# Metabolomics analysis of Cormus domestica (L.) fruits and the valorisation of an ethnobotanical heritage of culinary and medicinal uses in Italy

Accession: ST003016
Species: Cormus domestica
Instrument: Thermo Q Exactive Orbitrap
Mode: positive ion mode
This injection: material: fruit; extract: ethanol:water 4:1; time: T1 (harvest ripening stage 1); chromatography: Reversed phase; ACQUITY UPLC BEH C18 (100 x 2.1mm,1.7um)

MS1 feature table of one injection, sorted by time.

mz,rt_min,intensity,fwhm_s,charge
244.1905,7.92,5.3e6,3,1
226.1798,7.92,3.5e6,3,1
347.3136,7.93,1.6e6,9,-
195.1350,7.93,9.8e5,3,-
202.2163,7.95,1.5e6,3,-
346.3102,7.95,6.1e6,9,-
351.1775,7.96,2.7e6,9,1
249.1847,7.96,1.5e6,4,-
162.9914,7.96,1.4e6,2,-
271.1666,7.96,1.1e6,3,-
210.9992,7.96,1.3e6,3,-
262.0329,7.97,2.8e6,4,1
237.1457,7.97,2.0e6,6,1
139.0543,7.97,1.3e6,179,-
240.0508,7.97,1.3e6,4,-
225.1484,7.98,1.4e6,3,-
282.2038,7.99,7.1e6,3,1
228.1956,7.99,6.1e6,4,1
250.1775,7.99,5.9e6,4,1
247.1302,7.99,2.3e6,3,1
165.1272,7.99,1.5e6,4,-
279.0932,7.99,5.4e6,3,1
301.0751,7.99,3.6e6,3,1
184.9853,7.99,1.3e6,146,-
228.2319,8.01,9.9e5,4,-
447.2924,8.02,1.4e6,6,1
162.9915,8.02,1.3e6,7,-
153.9482,8.03,1.3e6,199,-
295.1879,8.04,2.2e6,3,1
248.1044,8.04,2.6e6,3,1
129.0520,8.05,4.9e6,101,-
226.1224,8.05,2.4e6,3,-
198.1850,8.06,9.5e5,4,-
194.1514,8.06,3.6e6,3,1
529.2253,8.07,1.0e6,3,1
223.1691,8.08,1.9e6,3,1
239.1251,8.10,6.4e6,4,1
185.9745,8.10,1.9e6,243,-
383.1674,8.10,1.5e6,3,1
149.9526,8.10,3.4e6,201,-
217.1432,8.10,2.6e6,4,1
247.1666,8.10,1.6e6,5,-
162.9914,8.10,1.3e6,3,-
261.1459,8.11,1.9e6,4,-
239.1638,8.11,1.3e6,4,-
267.1928,8.11,1.2e6,6,-
245.1509,8.11,1.9e6,5,1
105.0333,8.12,2.6e6,3,-
346.3101,8.12,4.2e6,3,1
205.0624,8.12,1.5e6,3,1
349.1982,8.13,1.2e6,5,-
251.1614,8.13,2.9e6,3,1
243.1952,8.13,9.6e5,4,-
141.9584,8.14,3.3e6,106,-
291.1564,8.15,2.1e6,3,1
269.1745,8.15,1.4e6,3,-
160.0053,8.15,1.1e6,122,-
348.3258,8.15,5.6e6,5,1
319.1877,8.16,1.3e6,7,1
162.9914,8.16,1.3e6,3,-
125.9861,8.17,4.7e6,15,-
235.1301,8.17,1.1e6,5,-
319.1514,8.18,4.3e6,3,1
297.1694,8.18,4.1e6,3,1
308.1853,8.19,1.6e6,3,1
330.1673,8.19,1.3e6,3,1
367.1724,8.19,1.3e6,4,1
130.9874,8.19,1.6e6,147,-
162.9914,8.20,1.3e6,2,-
151.9495,8.21,1.9e6,200,-
253.1407,8.21,1.4e6,4,-
194.1174,8.21,1.2e6,4,-
271.1877,8.22,8.2e6,4,1
346.3101,8.22,4.6e6,3,1
249.2058,8.22,1.8e6,4,1
246.2425,8.22,1.3e6,3,-
193.1195,8.23,1.6e6,3,-
162.9915,8.24,1.2e6,2,-
125.9861,8.24,4.2e6,2,-
348.9897,8.24,1.6e6,4,-
350.9867,8.24,1.4e6,4,-
327.0078,8.24,1.3e6,4,-
329.0048,8.24,1.1e6,4,-
255.1564,8.26,7.7e6,3,1
171.1377,8.27,1.4e6,5,-
277.1430,8.27,1.1e6,3,1
317.1357,8.27,5.6e6,4,1
311.1827,8.27,1.1e6,5,-
237.1457,8.28,2.5e6,4,1
197.1506,8.28,1.6e6,3,-
162.9912,8.28,1.4e6,2,-
149.0231,8.28,1.3e6,6,-
172.1693,8.29,2.5e6,4,1
461.2353,8.29,1.1e6,3,1
194.1512,8.29,1.1e6,3,-
353.2295,8.30,2.8e6,4,1
267.1564,8.30,2.3e6,4,1
163.0387,8.31,1.5e6,4,-
259.0939,8.32,2.7e6,3,1
249.1822,8.32,5.4e6,3,1
348.3258,8.32,2.9e6,3,1
409.2193,8.32,1.3e6,12,-
162.9913,8.32,1.2e6,3,-
227.2002,8.33,2.6e6,3,1
253.1795,8.33,2.5e6,3,1
275.1615,8.33,4.1e6,3,1
276.2684,8.33,3.3e6,3,1
527.3340,8.33,1.4e6,4,1
235.1690,8.33,9.7e5,4,-
263.1252,8.34,1.9e6,3,1
181.1221,8.34,1.1e6,4,-
125.9861,8.35,4.5e6,7,-
367.1724,8.36,1.2e6,3,-
351.2139,8.36,1.1e6,13,1
127.9791,8.36,2.0e6,167,-
346.3101,8.37,4.9e6,3,1
241.1770,8.37,9.6e5,3,-
299.1827,8.37,3.0e6,3,1
162.9914,8.40,1.4e6,4,-
244.2269,8.40,2.5e6,3,1
305.2084,8.40,1.6e6,3,1
191.1792,8.40,1.4e6,3,-
311.2193,8.40,1.2e6,3,-
321.2034,8.40,1.0e6,6,-
255.1563,8.41,6.7e6,4,1
351.1775,8.41,1.8e6,3,1
272.2581,8.41,1.2e6,3,-
201.1482,8.41,1.1e6,4,-
187.1326,8.41,1.3e6,4,-
348.3257,8.42,3.3e6,3,1
267.1563,8.42,1.3e6,3,-
162.9914,8.43,1.3e6,2,-
125.9861,8.43,4.5e6,42,-
140.0680,8.43,1.4e6,100,-
307.1877,8.44,1.6e6,5,-
170.0962,8.44,1.0e6,5,-
173.9847,8.45,4.8e6,73,-
153.1271,8.45,1.0e6,4,-
249.1459,8.46,9.0e6,3,1
181.9787,8.46,4.6e6,243,-
227.1638,8.46,2.7e6,3,1
209.1535,8.46,1.4e6,4,-
351.1775,8.48,1.9e6,3,1
343.2088,8.48,1.2e6,3,-
249.1094,8.48,1.1e6,3,-
162.9913,8.49,1.3e6,3,-
141.9584,8.50,3.1e6,11,-
317.1721,8.50,2.8e6,3,1
277.1792,8.50,1.5e6,3,-
253.1407,8.51,8.6e6,3,1
143.1065,8.51,4.0e6,3,1
415.2110,8.52,1.1e6,3,1
437.1929,8.52,3.5e6,3,1
162.9912,8.52,1.3e6,3,-
269.1721,8.53,1.1e6,4,-
348.3257,8.54,3.4e6,3,1
252.2319,8.54,3.2e6,3,1
306.2636,8.55,1.3e6,3,-
227.1612,8.55,1.2e6,3,-
181.1220,8.56,2.6e6,3,1
267.2316,8.56,1.2e6,3,-
311.2192,8.56,1.1e6,4,1
307.2241,8.56,6.2e6,3,1
203.1039,8.56,1.4e6,3,-
346.3101,8.57,5.9e6,3,1
245.1146,8.57,8.5e6,3,1
105.0334,8.57,2.5e6,3,-
162.9913,8.57,1.4e6,1,-
167.0702,8.57,1.1e6,3,-
118.9788,8.58,5.8e6,201,-
263.1615,8.58,1.1e6,4,-
162.9913,8.59,1.3e6,5,-
341.1568,8.60,5.4e6,3,1
615.4033,8.62,2.8e6,3,1
275.1615,8.62,2.0e6,4,1
253.1796,8.62,1.5e6,4,-
637.3850,8.62,1.4e6,3,1
308.1852,8.62,1.0e6,3,-
327.1784,8.64,1.2e6,4,-
337.1043,8.64,1.2e6,3,-
141.9584,8.65,3.1e6,1,-
253.1407,8.65,6.7e6,4,1
129.1272,8.65,2.9e6,3,-
231.1588,8.65,2.4e6,3,1
313.2370,8.65,1.0e6,8,-
335.2189,8.66,3.8e6,8,1
281.1721,8.66,1.0e6,4,-
299.1615,8.67,5.4e6,3,1
221.1170,8.67,2.7e6,3,1
294.2061,8.67,1.1e6,3,-
361.2345,8.67,9.8e5,4,-
277.1793,8.67,1.4e6,3,1
173.0781,8.67,1.3e6,102,-
309.2051,8.67,1.1e6,4,-
267.1564,8.68,1.3e6,3,-
349.1982,8.68,1.3e6,3,1
217.1796,8.68,1.1e6,3,-
199.1690,8.68,4.6e6,3,1
111.1167,8.68,4.0e6,4,1
274.2737,8.68,2.1e6,3,1
